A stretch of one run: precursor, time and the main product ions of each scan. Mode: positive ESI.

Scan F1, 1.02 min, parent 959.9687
582.8072 7
761.0527 5
849.7025 5
894.5514 5
957.9747 5
959.9654 100

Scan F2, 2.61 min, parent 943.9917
98.0553 5
560.4894 5
703.9844 5
708.8829 5
719.6381 5
889.2656 6
943.9919 100

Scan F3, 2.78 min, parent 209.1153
117.9658 11
137.0184 9
137.9752 8
151.0705 14
163.0701 10
167.9838 8
186.9640 11
191.1064 18
203.0020 9
209.1163 100

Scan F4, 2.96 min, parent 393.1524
191.1047 15
205.0847 14
209.1134 100
223.0954 15
291.0782 15
335.1464 14
347.1117 18
349.1143 19
391.1671 14
393.1511 49

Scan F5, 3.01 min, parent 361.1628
109.0634 13
121.1232 13
163.1140 14
193.0862 23
194.0955 12
243.0984 13
263.1301 13
315.1221 15
359.1470 100
361.1617 56

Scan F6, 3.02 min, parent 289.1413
168.0921 3
191.1039 7
193.0820 3
209.0803 4
209.1154 100
210.0827 3
210.1191 15
211.1277 3
287.0700 7
289.1403 11

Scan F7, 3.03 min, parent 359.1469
107.0854 10
134.8741 10
165.0866 12
257.1164 10
277.1430 12
279.1959 15
299.1674 12
343.1588 11
357.1351 14
359.1454 100

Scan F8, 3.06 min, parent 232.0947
111.0301 9
111.0448 8
119.0013 8
119.0881 9
134.0732 11
143.0724 9
165.0738 9
166.0752 10
171.0633 17
232.0948 100

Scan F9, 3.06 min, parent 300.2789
148.1131 14
162.0626 18
191.0464 16
197.1201 12
219.0963 24
223.0161 12
241.0719 15
267.1559 12
298.1990 15
300.2774 100

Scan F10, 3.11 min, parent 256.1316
123.0872 10
169.0198 14
177.0902 15
179.1526 11
181.1185 10
190.0766 10
191.0712 19
214.1100 11
220.1129 15
256.1306 100

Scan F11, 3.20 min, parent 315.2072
105.0700 3
185.1057 9
209.0816 3
209.1224 3
213.0761 4
237.1127 3
270.1101 2
313.1248 23
313.1766 4
315.2072 100

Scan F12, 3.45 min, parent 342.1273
187.0714 34
189.0952 26
203.0678 30
229.1271 26
258.1172 33
276.2308 25
278.1293 63
325.2043 28
340.2536 23
342.1257 100

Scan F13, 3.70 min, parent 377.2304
135.1217 12
149.1309 11
203.0361 15
217.1216 11
245.1946 11
266.9099 11
280.1281 11
375.1756 14
375.2168 27
377.2277 100

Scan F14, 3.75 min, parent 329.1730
109.0655 5
125.0580 3
175.0657 4
181.1204 3
203.1054 3
257.1134 3
265.1564 8
327.1588 25
327.1989 3
329.1728 100

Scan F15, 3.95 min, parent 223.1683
56.0129 9
95.0902 9
101.9481 8
121.0274 25
137.0977 10
143.1260 10
149.0247 100
153.0746 9
177.0559 21
193.0213 10

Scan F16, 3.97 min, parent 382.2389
189.0928 11
287.1600 9
295.1887 8
302.1871 9
318.2396 8
319.2500 9
323.1965 8
379.2436 16
380.1798 11
382.2383 100

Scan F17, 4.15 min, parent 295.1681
160.1344 5
173.1274 5
189.1582 5
219.1108 7
234.0665 6
234.2310 5
240.1098 7
257.2438 7
275.2007 8
295.1664 100

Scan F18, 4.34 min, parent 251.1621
101.0637 11
107.0833 17
116.0390 10
123.0827 11
123.1137 10
173.0490 10
217.0878 10
249.1081 14
249.1833 17
251.1626 100

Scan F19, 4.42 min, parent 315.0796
107.0875 2
143.0927 2
205.1230 2
249.1478 10
250.1490 3
285.0677 7
287.0648 2
295.1674 3
313.1792 11
315.0799 100

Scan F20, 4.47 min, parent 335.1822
102.9817 9
115.0123 9
122.1022 10
128.0291 10
159.0002 13
239.1520 10
296.1985 9
316.2076 9
333.2029 14
335.1804 100

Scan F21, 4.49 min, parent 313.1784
137.0232 16
137.0619 16
149.0945 14
249.1501 77
250.1521 21
267.1595 20
295.1677 32
296.1693 13
311.1795 36
313.1777 100

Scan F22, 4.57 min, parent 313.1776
137.0232 10
145.1043 10
151.0365 10
249.1481 35
251.1533 10
277.1758 9
295.1725 13
296.1732 9
311.1767 29
313.1772 100

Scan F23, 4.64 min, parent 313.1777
105.0741 8
135.0777 5
137.0201 10
141.0737 5
221.1471 10
249.1448 6
255.2020 6
295.1636 26
311.1627 23
313.1773 100

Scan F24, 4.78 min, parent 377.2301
70.9469 8
151.0816 9
161.1012 8
177.0621 7
187.1148 7
197.0954 7
201.0641 7
245.1165 7
375.2130 51
377.2268 100

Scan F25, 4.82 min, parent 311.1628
121.1002 2
137.0233 2
145.1059 1
151.0737 2
201.0861 1
267.1728 2
295.1664 6
309.1447 2
309.2085 1
311.1629 100

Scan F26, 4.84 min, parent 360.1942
193.0963 5
209.0777 6
235.0392 5
294.0169 6
301.1513 5
313.2062 8
329.1850 6
358.1577 8
358.2089 11
360.1925 100

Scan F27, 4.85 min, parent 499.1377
121.1013 9
181.1186 7
221.1049 11
243.1073 9
261.0622 100
262.0673 11
263.0604 18
287.0936 17
497.2550 8
499.1359 18

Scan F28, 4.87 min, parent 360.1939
193.0851 5
209.0733 6
223.0013 5
234.1167 5
271.1798 5
317.1671 10
357.2092 9
358.1480 6
358.2072 25
360.1933 100

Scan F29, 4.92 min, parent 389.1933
149.0577 14
191.0701 29
205.0855 21
231.1005 100
232.1027 14
245.1148 22
285.1429 13
343.1496 31
355.1893 13
389.1925 23

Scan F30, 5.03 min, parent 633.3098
202.0968 18
203.0654 5
219.0997 5
243.0991 12
244.1022 4
311.1607 16
329.1724 100
330.1753 17
331.1844 8
345.1357 4

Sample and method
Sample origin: Cyanobacteria
MS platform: maXis
Preparation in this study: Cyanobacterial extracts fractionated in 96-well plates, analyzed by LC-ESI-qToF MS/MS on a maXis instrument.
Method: LC-ESI-qToF MS/MS, maXis
Study: Cyanobacteria
Repository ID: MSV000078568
